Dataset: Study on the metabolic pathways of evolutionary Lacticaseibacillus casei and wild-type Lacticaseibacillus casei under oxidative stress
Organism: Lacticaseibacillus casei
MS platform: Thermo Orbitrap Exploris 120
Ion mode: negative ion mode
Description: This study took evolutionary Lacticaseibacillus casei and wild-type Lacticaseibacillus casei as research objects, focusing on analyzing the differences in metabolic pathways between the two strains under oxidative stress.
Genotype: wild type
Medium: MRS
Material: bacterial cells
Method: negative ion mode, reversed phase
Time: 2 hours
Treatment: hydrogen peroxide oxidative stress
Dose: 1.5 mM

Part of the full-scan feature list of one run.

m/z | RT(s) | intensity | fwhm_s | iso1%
214.083 | 42 | 4.6e5 | 2 | -
373.136 | 42 | 2.1e6 | 2 | -
273.121 | 42 | 1.9e6 | 2 | -
304.115 | 42 | 1.7e6 | 3 | -
201.052 | 42 | 1.7e6 | 2 | -
209.067 | 42 | 1.6e6 | 4 | -
314.076 | 42 | 1.3e6 | 1 | -
316.115 | 42 | 1.2e6 | 2 | -
318.094 | 42 | 1.1e6 | 2 | -
337.126 | 42 | 8.4e5 | 1 | -
459.113 | 42 | 6.0e5 | 2 | -
662.102 | 42 | 5.6e5 | 1 | -
502.108 | 42 | 5.0e5 | 2 | -
358.056 | 42 | 4.9e5 | 6 | -
239.034 | 42 | 4.4e5 | 2 | -
361.136 | 42 | 2.9e6 | 2 | -
317.147 | 42 | 1.7e6 | 3 | -
246.110 | 42 | 1.7e6 | 2 | -
331.126 | 42 | 1.6e6 | 2 | -
362.120 | 42 | 1.6e6 | 1 | -
228.063 | 42 | 1.5e6 | 2 | -
280.104 | 42 | 1.5e6 | 3 | -
307.115 | 42 | 1.5e6 | 2 | -
332.110 | 42 | 1.2e6 | 2 | -
436.157 | 42 | 1.0e6 | 2 | -
402.163 | 42 | 9.6e5 | 2 | -
460.028 | 42 | 9.1e5 | 2 | -
448.169 | 42 | 7.4e5 | 2 | -
558.143 | 42 | 7.4e5 | 2 | -
391.148 | 42 | 7.1e5 | 1 | -
230.115 | 42 | 6.9e5 | 2 | -
618.146 | 42 | 6.2e5 | 2 | -
266.088 | 42 | 6.0e5 | 6 | -
330.142 | 42 | 5.6e5 | 2 | -
303.131 | 42 | 5.4e5 | 2 | -
490.179 | 42 | 5.4e5 | 2 | -
201.088 | 42 | 5.2e5 | 2 | -
487.179 | 42 | 4.4e5 | 1 | -
189.052 | 42 | 4.4e5 | 4 | -
418.158 | 42 | 3.2e6 | 2 | 15
460.169 | 42 | 2.9e6 | 2 | -
389.132 | 42 | 2.2e6 | 2 | -
243.099 | 42 | 2.2e6 | 2 | -
444.174 | 42 | 1.9e6 | 2 | -
314.101 | 42 | 1.8e6 | 2 | -
144.030 | 42 | 1.7e6 | 3 | -
134.047 | 42 | 1.7e6 | 2 | -
288.120 | 42 | 1.6e6 | 2 | -
282.083 | 42 | 1.4e6 | 3 | -
430.158 | 42 | 1.3e6 | 2 | -
520.172 | 42 | 1.3e6 | 2 | 36
371.157 | 42 | 1.2e6 | 2 | -
299.099 | 42 | 1.1e6 | 2 | -
318.131 | 42 | 1.1e6 | 2 | -
432.174 | 42 | 9.7e5 | 2 | -
329.147 | 42 | 9.6e5 | 2 | -
185.093 | 42 | 9.5e5 | 3 | -
339.096 | 42 | 9.4e5 | 2 | -
244.130 | 42 | 9.1e5 | 2 | -
542.258 | 42 | 8.3e5 | 1 | -
269.018 | 42 | 8.2e5 | 1 | -
370.173 | 42 | 8.1e5 | 2 | -
217.119 | 42 | 8.0e5 | 2 | -
393.152 | 42 | 8.0e5 | 1 | -
470.188 | 42 | 7.4e5 | 2 | -
203.104 | 42 | 7.1e5 | 2 | -
313.044 | 42 | 7.1e5 | 2 | -
446.153 | 42 | 7.1e5 | 2 | -
340.056 | 42 | 6.8e5 | 2 | -
183.007 | 42 | 6.5e5 | 1 | -
600.227 | 42 | 6.4e5 | 2 | -
419.142 | 42 | 6.3e5 | 1 | -
618.238 | 42 | 6.3e5 | 1 | -
403.147 | 42 | 6.2e5 | 1 | -
315.060 | 42 | 6.0e5 | 4 | -
316.098 | 42 | 5.8e5 | 2 | -
356.158 | 42 | 5.6e5 | 3 | -
258.110 | 42 | 5.3e5 | 1 | -
184.073 | 42 | 5.3e5 | 2 | -
489.196 | 42 | 5.2e5 | 2 | -
439.125 | 42 | 5.1e5 | 2 | -
352.082 | 42 | 5.0e5 | 1 | -
379.136 | 42 | 4.8e5 | 1 | -
629.254 | 42 | 4.7e5 | 2 | -
382.114 | 42 | 4.5e5 | 1 | -
331.163 | 42 | 4.5e5 | 1 | -
331.199 | 42 | 4.5e5 | 1 | -
384.152 | 42 | 4.4e5 | 2 | -
541.165 | 42 | 4.3e5 | 1 | -
476.164 | 42 | 4.2e5 | 2 | -
345.214 | 42 | 4.2e5 | 1 | -
373.100 | 42 | 4.2e5 | 2 | -
376.103 | 43 | 3.2e6 | 3 | 13
217.083 | 43 | 2.9e6 | 2 | -
245.114 | 43 | 2.8e6 | 2 | -
171.041 | 43 | 2.8e6 | 2 | -
256.094 | 43 | 2.8e6 | 2 | -
262.093 | 43 | 2.7e6 | 2 | -
428.179 | 43 | 2.0e6 | 2 | 17
386.168 | 43 | 1.9e6 | 2 | -
260.125 | 43 | 1.8e6 | 2 | -
284.137 | 43 | 1.8e6 | 2 | -
558.217 | 43 | 1.5e6 | 2 | -
299.136 | 43 | 1.5e6 | 2 | -
197.013 | 43 | 1.5e6 | 3 | -
255.072 | 43 | 1.5e6 | 3 | -
190.036 | 43 | 1.5e6 | 3 | -
341.146 | 43 | 1.4e6 | 2 | -
341.120 | 43 | 1.4e6 | 2 | -
115.004 | 43 | 1.4e6 | 3 | -
345.141 | 43 | 1.3e6 | 2 | -
359.157 | 43 | 1.2e6 | 2 | -
443.190 | 43 | 1.2e6 | 2 | -
173.093 | 43 | 1.2e6 | 2 | -
513.124 | 43 | 1.1e6 | 2 | -
515.211 | 43 | 1.1e6 | 2 | -
374.168 | 43 | 9.9e5 | 2 | -
290.136 | 43 | 9.6e5 | 2 | -
519.206 | 43 | 9.4e5 | 2 | -
381.116 | 43 | 9.3e5 | 2 | -
517.191 | 43 | 9.1e5 | 2 | -
192.034 | 43 | 9.0e5 | 2 | -
187.109 | 43 | 9.0e5 | 2 | -
301.152 | 43 | 8.9e5 | 2 | -
474.184 | 43 | 8.8e5 | 2 | -
251.077 | 43 | 8.5e5 | 2 | -
351.141 | 43 | 8.4e5 | 2 | -
187.073 | 43 | 8.2e5 | 3 | -
433.157 | 43 | 8.1e5 | 2 | -
484.216 | 43 | 7.8e5 | 2 | -
351.106 | 43 | 7.7e5 | 3 | -
245.078 | 43 | 7.6e5 | 2 | -
491.163 | 43 | 7.4e5 | 3 | -
375.152 | 43 | 7.4e5 | 1 | -
349.126 | 43 | 7.1e5 | 2 | -
268.142 | 43 | 6.9e5 | 1 | -
163.061 | 43 | 6.8e5 | 3 | -
199.038 | 43 | 6.1e5 | 2 | -
229.047 | 43 | 6.0e5 | 2 | -
422.142 | 43 | 5.9e5 | 2 | -
702.308 | 43 | 5.5e5 | 1 | -
357.141 | 43 | 5.4e5 | 2 | -
799.323 | 43 | 5.4e5 | 2 | -
232.046 | 43 | 5.4e5 | 3 | -
531.205 | 43 | 5.3e5 | 1 | -
201.027 | 43 | 4.8e5 | 2 | -
360.071 | 43 | 4.7e5 | 2 | -
150.042 | 43 | 4.7e5 | 1 | -
485.200 | 43 | 4.6e5 | 2 | -
373.209 | 43 | 4.6e5 | 1 | -
521.211 | 43 | 4.4e5 | 1 | -
432.136 | 43 | 4.3e5 | 2 | -
413.180 | 43 | 4.2e5 | 2 | -
102.020 | 43 | 2.7e6 | 3 | -
173.057 | 43 | 2.4e6 | 2 | -
116.072 | 43 | 1.7e6 | 3 | -
188.093 | 43 | 1.6e6 | 2 | -
160.025 | 43 | 1.6e6 | 3 | -
171.078 | 43 | 1.6e6 | 2 | -
687.258 | 43 | 1.3e6 | 2 | -
272.089 | 43 | 1.2e6 | 2 | -
229.083 | 43 | 1.2e6 | 2 | -
287.136 | 43 | 1.0e6 | 2 | -
233.104 | 43 | 9.1e5 | 2 | -
556.237 | 43 | 8.5e5 | 2 | -
324.094 | 43 | 8.4e5 | 2 | -
488.200 | 43 | 8.3e5 | 2 | -
242.115 | 43 | 8.1e5 | 2 | -
499.216 | 43 | 8.1e5 | 2 | -
332.146 | 43 | 8.0e5 | 2 | -
670.204 | 43 | 7.3e5 | 2 | -
292.104 | 43 | 6.6e5 | 2 | -
330.061 | 43 | 6.4e5 | 2 | -
126.020 | 43 | 6.1e5 | 2 | -
575.232 | 43 | 5.9e5 | 2 | -
540.243 | 43 | 5.9e5 | 2 | -
445.206 | 43 | 5.3e5 | 1 | -
412.184 | 43 | 4.9e5 | 3 | -
387.225 | 43 | 4.7e5 | 1 | -
542.222 | 43 | 4.7e5 | 2 | -
325.089 | 43 | 4.5e5 | 1 | -
540.171 | 43 | 4.5e5 | 2 | -
168.067 | 43 | 4.3e5 | 2 | -
588.227 | 43 | 4.2e5 | 1 | -
104.035 | 43 | 1.2e6 | 7 | -
458.188 | 43 | 1.0e6 | 2 | -
112.999 | 43 | 7.8e5 | 4 | -
395.131 | 43 | 6.0e5 | 2 | -
485.081 | 43 | 4.9e5 | 5 | -
160.062 | 43 | 1.7e6 | 3 | -
112.986 | 44 | 3.3e6 | 3 | -
290.088 | 44 | 2.6e6 | 3 | -
242.052 | 44 | 2.5e6 | 6 | -
376.090 | 44 | 7.1e5 | 2 | -
98.025 | 44 | 4.6e5 | 4 | -
162.041 | 44 | 4.3e5 | 3 | -
241.083 | 44 | 4.2e5 | 3 | -
232.945 | 44 | 4.2e5 | 2 | -
173.104 | 44 | 9.9e5 | 4 | -
302.101 | 44 | 8.9e5 | 5 | -
128.960 | 44 | 8.1e5 | 3 | -
164.957 | 44 | 2.5e6 | 3 | -
98.964 | 44 | 1.9e6 | 1 | -
186.929 | 44 | 7.7e5 | 4 | -
102.957 | 44 | 7.4e5 | 7 | -
298.114 | 44 | 7.1e5 | 3 | -
131.046 | 44 | 6.5e5 | 7 | -
266.005 | 44 | 6.5e5 | 3 | -
460.018 | 44 | 5.3e5 | 7 | -
164.039 | 44 | 5.0e5 | 5 | -
206.049 | 44 | 4.9e5 | 3 | -
214.033 | 44 | 4.5e5 | 3 | -
164.948 | 45 | 3.4e6 | 4 | -
216.928 | 45 | 2.4e6 | 3 | -
396.993 | 45 | 1.2e6 | 3 | -
238.901 | 45 | 1.0e6 | 3 | -
154.919 | 45 | 8.7e5 | 3 | -
283.034 | 45 | 7.9e5 | 4 | -
125.001 | 45 | 7.7e5 | 6 | -
180.921 | 45 | 7.7e5 | 3 | -
352.853 | 45 | 7.6e5 | 2 | -
180.931 | 45 | 7.3e5 | 3 | -
345.020 | 45 | 7.0e5 | 2 | -
388.054 | 45 | 6.0e5 | 2 | -
412.966 | 45 | 6.0e5 | 3 | -
326.109 | 45 | 5.4e5 | 4 | -
292.923 | 45 | 4.9e5 | 4 | -
284.099 | 45 | 4.5e5 | 4 | -
711.220 | 45 | 4.3e5 | 4 | -
231.062 | 45 | 4.3e5 | 3 | -
74.025 | 45 | 4.2e5 | 5 | -
314.896 | 45 | 2.8e6 | 3 | -
232.893 | 45 | 2.8e6 | 3 | -
314.906 | 45 | 1.4e6 | 2 | -
336.878 | 45 | 1.4e6 | 3 | -
265.995 | 45 | 1.3e6 | 3 | -
198.918 | 45 | 9.8e5 | 3 | -
559.035 | 45 | 5.6e5 | 2 | -
330.880 | 45 | 4.2e5 | 2 | -
352.842 | 45 | 1.2e6 | 3 | -
763.184 | 45 | 8.3e5 | 4 | 31
198.908 | 45 | 6.5e5 | 4 | -
434.845 | 45 | 6.4e5 | 2 | -
614.999 | 45 | 4.2e5 | 2 | -
336.869 | 45 | 2.1e6 | 3 | -
167.997 | 45 | 9.5e5 | 4 | -
218.914 | 45 | 8.0e5 | 4 | -
263.008 | 45 | 6.6e5 | 4 | -
338.989 | 46 | 1.4e6 | 6 | -
426.022 | 46 | 1.3e6 | 8 | -
438.091 | 46 | 1.3e6 | 3 | -
238.892 | 46 | 1.3e6 | 3 | -
234.880 | 46 | 8.5e5 | 4 | -
378.072 | 46 | 8.4e5 | 3 | -
399.046 | 46 | 6.6e5 | 4 | -
126.905 | 46 | 2.0e6 | 4 | -
293.018 | 46 | 1.2e6 | 4 | -
196.932 | 46 | 9.4e5 | 5 | -
330.870 | 46 | 8.1e5 | 3 | -
174.041 | 46 | 7.9e5 | 5 | -
210.992 | 46 | 5.8e5 | 4 | -
325.045 | 46 | 5.5e5 | 3 | -
98.964 | 46 | 2.6e6 | 4 | -
379.069 | 46 | 2.4e6 | 4 | 18
218.905 | 46 | 2.0e6 | 5 | -
314.877 | 46 | 1.5e6 | 3 | -
82.954 | 46 | 5.9e5 | 3 | -
279.020 | 46 | 4.9e5 | 5 | -
341.029 | 47 | 1.5e6 | 7 | -
314.886 | 47 | 1.0e6 | 3 | -
330.851 | 47 | 5.0e5 | 4 | -
254.982 | 47 | 5.0e5 | 3 | -
395.064 | 47 | 4.5e5 | 3 | -
97.959 | 47 | 2.7e6 | 5 | -
336.858 | 47 | 2.3e6 | 3 | -
601.130 | 47 | 1.3e6 | 4 | -
352.831 | 47 | 1.3e6 | 4 | -
341.909 | 47 | 9.0e5 | 4 | -
365.053 | 47 | 5.2e5 | 3 | -
406.066 | 47 | 5.1e5 | 3 | -
195.927 | 47 | 4.2e5 | 4 | -
304.034 | 47 | 4.2e5 | 5 | -
310.979 | 47 | 2.1e6 | 7 | -
341.897 | 47 | 1.3e6 | 6 | -
369.038 | 47 | 1.3e6 | 3 | -
439.875 | 47 | 8.4e5 | 4 | -
241.022 | 47 | 7.6e5 | 3 | -
430.918 | 47 | 7.6e5 | 3 | -
97.964 | 47 | 5.5e5 | 4 | -
196.923 | 47 | 2.8e6 | 4 | -
346.813 | 47 | 6.3e5 | 3 | -
199.941 | 47 | 4.4e5 | 8 | -
225.007 | 47 | 4.3e5 | 3 | -
533.928 | 48 | 7.4e5 | 4 | -
79.957 | 48 | 5.4e5 | 5 | -
391.032 | 48 | 4.6e5 | 4 | -
130.999 | 48 | 1.0e6 | 6 | -
332.951 | 48 | 7.0e5 | 7 | -
420.012 | 48 | 6.4e5 | 4 | -
503.005 | 48 | 6.0e5 | 4 | -
253.998 | 48 | 5.6e5 | 5 | -
435.958 | 48 | 2.3e6 | 5 | -
112.012 | 48 | 2.0e6 | 6 | -
341.909 | 48 | 8.0e5 | 5 | -
248.978 | 48 | 7.6e5 | 7 | -
540.950 | 48 | 6.9e5 | 4 | -
463.099 | 48 | 5.7e5 | 6 | -
208.055 | 48 | 4.4e5 | 9 | -
534.934 | 48 | 4.2e5 | 4 | -
242.014 | 48 | 4.2e5 | 6 | -
326.943 | 49 | 3.3e6 | 5 | 8
408.946 | 49 | 7.8e5 | 3 | -
538.082 | 49 | 6.0e5 | 4 | -
440.874 | 49 | 5.1e5 | 4 | -
268.013 | 49 | 4.9e5 | 4 | -
175.933 | 49 | 7.6e5 | 6 | -
348.924 | 49 | 5.4e5 | 5 | -
279.908 | 49 | 4.9e5 | 7 | -
402.995 | 49 | 8.5e5 | 11 | -
342.906 | 49 | 6.3e5 | 7 | -
436.962 | 49 | 5.1e5 | 6 | -
442.978 | 49 | 4.9e5 | 4 | -
346.824 | 49 | 4.8e5 | 4 | -
96.964 | 49 | 1.6e6 | 6 | -
279.029 | 49 | 1.5e6 | 4 | -
245.947 | 49 | 4.3e5 | 4 | -
289.068 | 50 | 7.6e5 | 9 | -
196.885 | 50 | 8.4e5 | 7 | -
96.965 | 50 | 5.1e5 | 4 | -
289.937 | 50 | 3.3e6 | 8 | -
147.030 | 50 | 1.8e6 | 6 | -
213.002 | 50 | 9.5e5 | 6 | -
259.007 | 50 | 7.2e5 | 5 | -
121.029 | 50 | 5.7e5 | 10 | -
199.038 | 50 | 1.1e6 | 4 | -
232.893 | 51 | 4.3e5 | 2 | -
144.030 | 51 | 7.1e5 | 4 | -
290.945 | 51 | 5.3e5 | 5 | -
246.008 | 51 | 5.8e5 | 3 | -
333.963 | 51 | 5.6e5 | 3 | -
303.033 | 52 | 1.9e6 | 3 | 12
289.037 | 52 | 5.6e5 | 2 | -
172.986 | 52 | 4.2e5 | 5 | -
208.983 | 52 | 1.7e6 | 3 | -
129.056 | 52 | 1.2e6 | 18 | -
565.048 | 52 | 8.4e5 | 5 | -
431.141 | 52 | 7.2e5 | 4 | -
341.040 | 52 | 5.6e5 | 3 | -
251.077 | 52 | 5.3e5 | 3 | -
157.012 | 52 | 2.3e6 | 5 | -
333.094 | 52 | 2.0e6 | 3 | 20
187.042 | 52 | 1.2e6 | 2 | -
217.012 | 52 | 1.2e6 | 3 | -
232.975 | 52 | 9.8e5 | 3 | -
240.911 | 52 | 9.4e5 | 3 | -
384.984 | 52 | 9.0e5 | 6 | -
231.968 | 52 | 7.4e5 | 2 | -
424.007 | 52 | 7.1e5 | 7 | -
224.957 | 52 | 4.9e5 | 3 | -
298.024 | 52 | 4.9e5 | 4 | -
342.119 | 52 | 4.6e5 | 4 | -
442.017 | 52 | 4.3e5 | 6 | -
307.034 | 52 | 1.1e6 | 2 | -
224.948 | 52 | 9.3e5 | 3 | -
188.949 | 52 | 9.1e5 | 5 | -
232.893 | 52 | 4.9e5 | 4 | -
606.075 | 53 | 1.6e6 | 5 | 29
103.004 | 53 | 3.0e6 | 2 | -
146.983 | 53 | 5.1e5 | 4 | -
216.099 | 53 | 4.1e5 | 5 | -
113.024 | 54 | 3.3e6 | 3 | -
105.019 | 54 | 8.0e5 | 3 | -
306.050 | 54 | 4.4e5 | 2 | -
226.012 | 54 | 1.0e6 | 4 | -
240.049 | 54 | 6.1e5 | 3 | -
315.131 | 54 | 5.9e5 | 3 | -
247.985 | 54 | 1.1e6 | 3 | -
274.105 | 54 | 5.3e5 | 4 | -
235.926 | 54 | 4.2e5 | 3 | -
247.994 | 54 | 4.3e5 | 3 | -
196.023 | 55 | 5.7e5 | 3 | -
160.025 | 55 | 1.8e6 | 3 | -
420.010 | 55 | 1.5e6 | 2 | -
88.004 | 55 | 7.3e5 | 10 | -
190.929 | 55 | 5.8e5 | 4 | -
309.102 | 55 | 4.6e5 | 3 | -
466.005 | 55 | 4.7e5 | 1 | -
262.093 | 56 | 1.9e6 | 1 | 12
163.025 | 56 | 9.6e5 | 3 | -
361.136 | 56 | 8.4e5 | 2 | -
526.120 | 56 | 8.4e5 | 1 | -
150.042 | 56 | 7.6e5 | 1 | -
145.014 | 56 | 7.4e5 | 1 | -
414.044 | 56 | 5.8e5 | 1 | -
134.047 | 56 | 5.7e5 | 2 | -
130.015 | 56 | 4.9e5 | 2 | -
542.070 | 56 | 4.3e5 | 1 | -
217.083 | 56 | 3.0e6 | 1 | -
373.136 | 56 | 7.8e5 | 1 | -
203.068 | 56 | 7.4e5 | 1 | -
